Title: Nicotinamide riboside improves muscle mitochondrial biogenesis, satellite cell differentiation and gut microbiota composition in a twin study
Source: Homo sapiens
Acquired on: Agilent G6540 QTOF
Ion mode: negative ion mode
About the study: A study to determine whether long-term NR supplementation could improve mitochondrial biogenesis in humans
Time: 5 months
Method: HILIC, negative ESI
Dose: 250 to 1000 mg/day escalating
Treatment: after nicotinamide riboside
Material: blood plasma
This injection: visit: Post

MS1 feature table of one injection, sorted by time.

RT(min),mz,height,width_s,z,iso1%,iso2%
10.61,683.002,7.9e2,26,-,-,-
10.62,484.992,1.0e3,7,-,-,-
10.62,622.994,8.0e2,17,-,-,-
10.63,400.993,8.4e2,9,-,-,-
10.64,376.991,1.0e3,13,-,-,-
10.64,322.993,8.4e2,8,-,-,-
10.65,416.996,1.0e3,9,-,-,-
10.66,462.996,9.3e2,4,-,-,-
10.66,584.995,8.2e2,6,-,-,-
10.67,396.993,9.3e2,17,-,-,-
10.67,481.001,8.1e2,10,-,-,-
10.69,434.991,8.7e2,5,-,-,-
10.71,452.992,8.0e2,13,-,-,-
10.72,570.998,7.9e2,15,-,-,-
10.73,400.993,9.2e2,9,-,-,-
10.73,560.981,8.2e2,6,-,-,-
10.74,368.986,9.7e2,4,-,-,-
10.77,314.990,1.2e3,22,-,-,-
10.77,579.006,9.0e2,7,-,-,-
10.77,356.991,7.9e2,8,-,-,-
10.80,450.997,8.8e2,18,-,-,-
10.80,332.999,7.9e2,24,-,-,-
10.81,649.003,8.4e2,9,-,-,-
10.82,655.003,8.4e2,18,-,-,-
10.83,475.000,1.0e3,4,-,-,-
10.83,415.001,9.3e2,3,-,-,-
10.83,482.994,8.2e2,10,-,-,-
10.84,568.996,8.4e2,7,-,-,-
10.84,455.000,8.0e2,6,-,-,-
10.85,466.996,8.9e2,7,-,-,-
10.86,470.998,9.8e2,43,-,-,-
10.86,520.994,8.0e2,9,-,-,-
10.87,683.009,9.4e2,6,-,-,-
10.87,505.003,9.3e2,6,-,-,-
10.87,464.994,8.7e2,10,-,-,-
10.88,558.993,1.1e3,20,-,-,-
10.88,338.992,9.1e2,5,-,-,-
10.88,723.000,8.5e2,18,-,-,-
10.88,775.001,8.1e2,10,-,-,-
10.89,292.989,1.1e3,9,-,-,-
10.89,336.988,1.0e3,9,-,-,-
10.89,805.005,9.0e2,11,-,-,-
10.89,737.009,8.4e2,11,-,-,-
10.89,839.000,8.0e2,9,-,-,-
10.90,452.996,1.2e3,17,-,-,-
10.90,574.995,1.0e3,3,-,-,-
10.90,564.995,9.6e2,10,-,-,-
10.90,494.993,8.9e2,9,-,-,-
10.90,669.005,8.7e2,11,-,-,-
10.90,563.007,8.6e2,6,-,-,-
10.90,305.001,8.2e2,9,-,-,-
10.91,262.992,9.5e2,10,-,-,-
10.91,498.991,9.4e2,17,-,-,-
10.91,582.994,9.1e2,10,-,-,-
10.91,688.995,8.5e2,10,-,-,-
10.92,398.997,9.7e2,12,-,-,-
10.92,707.001,9.0e2,12,-,-,-
10.92,835.011,8.9e2,9,-,-,-
10.92,666.996,8.8e2,3,-,-,-
10.92,413.003,8.4e2,4,-,-,-
10.92,348.991,8.3e2,2,-,-,-
10.92,291.003,8.1e2,7,-,-,-
10.92,759.005,7.9e2,4,-,-,-
10.93,418.992,1.2e3,17,-,-,-
10.93,649.005,1.1e3,7,-,-,-
10.93,715.003,1.1e3,25,-,-,-
10.93,546.998,1.1e3,12,-,-,-
10.93,486.993,9.8e2,6,-,-,-
10.93,330.983,8.9e2,6,-,-,-
10.93,610.997,8.4e2,5,-,-,-
10.94,396.998,1.2e3,8,-,-,-
10.94,607.004,1.1e3,16,-,-,-
10.94,386.994,1.1e3,6,-,-,-
10.94,637.002,1.0e3,12,-,-,-
10.94,747.010,9.8e2,7,-,-,-
10.94,384.996,9.2e2,5,-,-,-
10.94,657.003,9.1e2,4,-,-,-
10.94,240.991,8.7e2,6,-,-,-
10.94,352.990,8.5e2,6,-,-,-
10.94,779.000,8.1e2,6,-,-,-
10.95,430.992,1.2e3,4,-,-,-
10.95,450.992,1.1e3,6,-,-,-
10.95,554.998,1.0e3,15,-,-,-
10.95,484.992,9.7e2,15,-,-,-
10.95,741.004,9.0e2,16,-,-,-
10.95,428.994,8.8e2,6,-,-,-
10.95,381.001,8.1e2,11,-,-,-
10.96,667.002,1.2e3,6,-,-,-
10.96,416.994,1.1e3,17,-,-,-
10.96,598.999,1.0e3,12,-,-,-
10.96,558.988,9.3e2,6,-,-,-
10.96,354.993,8.6e2,3,-,-,-
10.96,857.009,8.2e2,16,-,-,-
10.97,594.989,1.1e3,10,-,-,-
10.97,444.993,9.9e2,13,-,-,-
10.97,775.009,9.4e2,12,-,-,-
10.97,716.998,9.2e2,4,-,-,-
10.97,560.993,9.0e2,9,-,-,-
10.97,521.000,8.9e2,7,-,-,-
10.97,366.996,8.7e2,5,-,-,-
